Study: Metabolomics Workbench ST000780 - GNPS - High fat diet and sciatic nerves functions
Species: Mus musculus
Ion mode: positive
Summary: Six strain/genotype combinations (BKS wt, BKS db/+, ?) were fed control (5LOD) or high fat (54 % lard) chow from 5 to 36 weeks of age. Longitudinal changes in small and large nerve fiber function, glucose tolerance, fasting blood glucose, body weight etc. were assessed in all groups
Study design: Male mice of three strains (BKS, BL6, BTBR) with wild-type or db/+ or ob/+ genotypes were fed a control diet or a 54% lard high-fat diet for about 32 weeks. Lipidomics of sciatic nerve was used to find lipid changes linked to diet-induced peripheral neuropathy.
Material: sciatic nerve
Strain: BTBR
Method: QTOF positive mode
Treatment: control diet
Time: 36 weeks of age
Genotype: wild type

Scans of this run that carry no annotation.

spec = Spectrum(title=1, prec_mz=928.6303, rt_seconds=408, peakList=[(734.5674, 999), (184.0734, 108)])

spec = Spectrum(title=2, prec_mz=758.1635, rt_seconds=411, peakList=[(184.0732, 999), (185.0765, 49), (736.5709, 45), (735.5740, 41)])

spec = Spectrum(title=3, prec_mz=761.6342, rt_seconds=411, peakList=[(184.0736, 999), (185.0759, 378), (759.1486, 203), (125.0007, 105), (184.9634, 63), (184.8520, 51), (497.3432, 48), (86.0982, 45)])

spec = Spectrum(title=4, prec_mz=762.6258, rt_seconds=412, peakList=[(184.0736, 999), (185.0764, 563), (186.0782, 311), (760.1459, 136), (125.0003, 70)])

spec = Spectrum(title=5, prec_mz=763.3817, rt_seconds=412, peakList=[(184.0737, 999), (185.0766, 427), (186.0780, 311), (761.1447, 56)])

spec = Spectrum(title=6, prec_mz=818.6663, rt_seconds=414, peakList=[(760.5823, 999), (184.0730, 149), (633.5784, 67)])

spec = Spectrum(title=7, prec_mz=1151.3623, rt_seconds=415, peakList=[(782.5649, 999), (760.5840, 860), (1151.3588, 266), (783.5690, 104), (761.5826, 100), (723.4943, 90), (184.0733, 81)])

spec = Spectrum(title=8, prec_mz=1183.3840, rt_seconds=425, peakList=[(1183.3867, 999), (1120.6924, 448), (1120.3582, 394), (760.5836, 228), (1173.2555, 159), (786.6002, 150), (937.1080, 139), (289.1517, 136), (1177.7136, 127), (1173.7650, 125), (761.5844, 125), (1050.1848, 122), (1087.3369, 115), (993.6505, 108), (1178.0465, 100), (1087.6672, 96), (1139.7056, 93), (1123.7216, 87), (614.3277, 86), (1124.2261, 78), (810.5960, 74), (1050.6885, 71), (831.0332, 68), (1161.6409, 61), (994.1581, 61), (902.4866, 60), (588.3121, 59), (713.3932, 54), (402.2341, 53), (1139.3621, 51), (887.5729, 48), (803.4035, 45), (826.4841, 41), (937.6347, 41), (716.3618, 40), (190.0821, 34)])

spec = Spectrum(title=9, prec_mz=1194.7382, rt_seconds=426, peakList=[(1183.3865, 999), (1183.7209, 689), (1120.3605, 382), (1120.6947, 369), (1173.2573, 133), (1177.7108, 124), (1189.0605, 116), (289.1507, 113), (1050.1895, 107), (1087.6688, 101), (1087.3339, 100), (937.1044, 97), (1173.7614, 96), (1189.3975, 90), (993.6484, 88), (1178.0452, 88), (1123.7242, 84), (1184.0575, 84), (614.3248, 74), (1139.7028, 73), (1139.3699, 64), (1050.6942, 57), (1124.2246, 52), (588.3116, 50), (1194.7397, 49), (902.4746, 48), (1014.5624, 47), (887.5743, 46), (937.6108, 46), (713.3967, 45), (803.4016, 45), (994.1514, 45)])

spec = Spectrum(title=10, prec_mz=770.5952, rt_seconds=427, peakList=[(629.5426, 999), (628.5367, 122), (627.5336, 81), (342.3085, 52)])

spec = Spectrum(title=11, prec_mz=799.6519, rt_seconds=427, peakList=[(781.6252, 999), (184.0735, 851), (637.5925, 735), (619.5831, 596), (740.4752, 542), (658.5817, 464), (629.5350, 424), (756.5082, 388), (764.6311, 373), (740.5240, 367), (782.6362, 323), (658.5286, 214), (739.4719, 180), (636.5741, 175), (636.5952, 167), (185.0784, 148), (788.5959, 120), (658.6163, 115), (636.6116, 113), (59.0627, 110), (341.3026, 99), (756.4849, 97), (601.5739, 95), (657.5502, 82), (618.5643, 80), (618.6165, 80), (766.5167, 71), (637.6285, 70), (656.5389, 66), (628.5429, 64), (620.5999, 64), (619.5395, 64), (603.5460, 63), (594.5554, 63), (162.9533, 57), (787.6135, 54)])

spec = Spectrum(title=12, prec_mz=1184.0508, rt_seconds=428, peakList=[(1184.0576, 999), (1121.0328, 273), (1120.6991, 168), (1121.3627, 152), (1178.3838, 105), (786.6026, 87), (1173.7595, 77), (761.5919, 76), (1088.0109, 75), (760.5822, 70), (289.1509, 65), (1174.2706, 60), (1178.0497, 53), (787.6022, 50), (994.1569, 48), (1050.7078, 47), (938.1157, 46), (713.4042, 38), (994.6507, 38), (1140.0367, 36), (888.0758, 36), (1087.6681, 34), (1124.7252, 33), (811.5945, 33), (1178.7212, 33), (1124.2440, 33), (1051.1952, 30), (588.3094, 30), (937.1083, 29), (1173.2617, 28), (902.4741, 28), (937.6251, 28), (614.3335, 27), (1050.1925, 26), (1177.7201, 25), (716.3766, 24)])

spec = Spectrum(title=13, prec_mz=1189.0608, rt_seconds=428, peakList=[(1183.7197, 999), (1183.3850, 844), (1120.6964, 312), (1120.3605, 268), (760.5840, 122), (1177.7075, 93), (1178.0463, 92), (289.1508, 90), (1173.2589, 89), (1189.0638, 88), (1087.6716, 83), (937.1058, 73), (1050.1936, 72), (1173.7612, 66), (1184.0601, 60), (1087.3414, 59), (1139.7072, 58), (1139.3733, 53), (1123.7264, 53), (614.3301, 51), (588.3088, 50), (993.6477, 49)])

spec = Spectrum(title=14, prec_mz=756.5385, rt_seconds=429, peakList=[(594.5812, 999), (576.5712, 691), (738.6105, 173), (184.0742, 166), (697.4799, 103), (551.5079, 83), (615.5316, 71), (573.4797, 62), (574.5364, 43)])

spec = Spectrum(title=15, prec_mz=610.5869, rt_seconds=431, peakList=[(610.5839, 999), (59.0630, 372), (575.4906, 332), (338.2776, 100), (312.2614, 93), (593.5040, 79), (592.5650, 72), (339.2807, 71), (534.5233, 61), (311.2585, 56), (264.2675, 54), (313.2647, 51), (337.2734, 49), (574.5568, 23), (552.5382, 16)])

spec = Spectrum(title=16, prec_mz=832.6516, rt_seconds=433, peakList=[(774.5973, 999), (832.6510, 240), (184.0732, 137)])

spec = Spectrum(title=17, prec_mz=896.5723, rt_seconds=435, peakList=[(896.5672, 999), (702.5396, 644), (195.0359, 252), (339.2900, 168), (561.5251, 91), (364.2622, 85), (838.6208, 69), (711.6312, 50), (462.2962, 30)])

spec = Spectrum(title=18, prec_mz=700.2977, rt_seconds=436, peakList=[(311.2605, 999), (559.5099, 433), (427.2959, 252), (390.2684, 181), (390.2842, 181), (682.5696, 159), (388.2594, 120), (59.0658, 94), (339.3074, 56), (311.2830, 54)])

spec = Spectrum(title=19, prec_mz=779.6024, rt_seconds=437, peakList=[(390.3086, 999), (389.3068, 665), (638.5601, 508), (391.2819, 287), (513.3177, 62), (761.5665, 56), (721.5934, 46), (637.5552, 41)])

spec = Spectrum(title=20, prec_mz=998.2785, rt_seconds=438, peakList=[(998.2855, 999), (371.1027, 223), (355.0716, 208), (429.0911, 154), (445.1190, 139), (503.1051, 56), (281.0522, 49), (963.2666, 47), (341.0177, 42), (415.0369, 30), (963.2404, 25), (266.9966, 20), (963.1998, 18), (728.5392, 17), (519.1406, 14), (297.0753, 9), (223.0703, 9)])

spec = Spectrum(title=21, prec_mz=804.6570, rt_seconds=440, peakList=[(746.6036, 999), (184.0729, 164), (804.6537, 136)])

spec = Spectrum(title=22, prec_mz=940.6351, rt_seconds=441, peakList=[(746.6034, 999), (940.6310, 212), (184.0730, 101)])

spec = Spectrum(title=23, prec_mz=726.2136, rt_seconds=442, peakList=[(339.2870, 999), (585.5153, 475), (388.2589, 452), (337.2776, 253), (279.1227, 179), (241.0661, 178), (271.2054, 176), (223.0613, 160), (390.2831, 136), (343.0858, 113), (563.5732, 109), (388.2793, 105), (279.1137, 102), (462.2943, 99), (531.2477, 70), (364.2586, 58)])

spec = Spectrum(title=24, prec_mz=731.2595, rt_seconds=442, peakList=[(340.2932, 999), (341.2964, 862), (590.5519, 648), (339.2897, 533), (391.2803, 487), (392.2826, 441), (342.2982, 317), (589.5477, 261), (390.2770, 204), (393.2846, 196), (588.5400, 166), (464.3046, 81), (713.5570, 64), (184.0734, 52), (293.3020, 47), (465.3079, 44), (463.3011, 41)])

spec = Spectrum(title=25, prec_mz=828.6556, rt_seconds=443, peakList=[(770.6049, 999), (729.5626, 261), (828.6588, 248), (184.0728, 133), (768.5099, 102), (728.5598, 55), (339.2895, 52), (810.6562, 50), (340.2925, 42)])

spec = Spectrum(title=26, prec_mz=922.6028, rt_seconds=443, peakList=[(728.5583, 999), (195.0361, 290), (339.2896, 287), (390.2771, 206), (587.5367, 156), (864.6501, 69)])

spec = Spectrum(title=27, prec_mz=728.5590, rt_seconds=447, peakList=[(339.2879, 999), (390.2751, 899), (587.5371, 627), (728.5535, 567), (462.2967, 163), (337.2733, 148), (710.5474, 92), (292.2995, 75), (392.2911, 72), (305.2835, 66), (265.2523, 51), (464.3120, 51), (726.2179, 43)])

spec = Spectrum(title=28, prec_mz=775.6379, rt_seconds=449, peakList=[(184.0738, 999), (613.5961, 765), (595.5836, 490), (185.0758, 170), (594.5864, 128), (740.6282, 125), (612.5959, 120), (634.5788, 82), (758.6385, 78), (606.5472, 60), (773.1073, 44)])

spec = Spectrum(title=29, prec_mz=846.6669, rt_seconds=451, peakList=[(788.6136, 999), (661.6121, 209), (846.6555, 186), (184.0740, 120)])

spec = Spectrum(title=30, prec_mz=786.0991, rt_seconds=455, peakList=[(184.0732, 999), (623.6088, 136), (605.6000, 135), (767.6497, 122), (768.6335, 109), (606.5797, 41)])
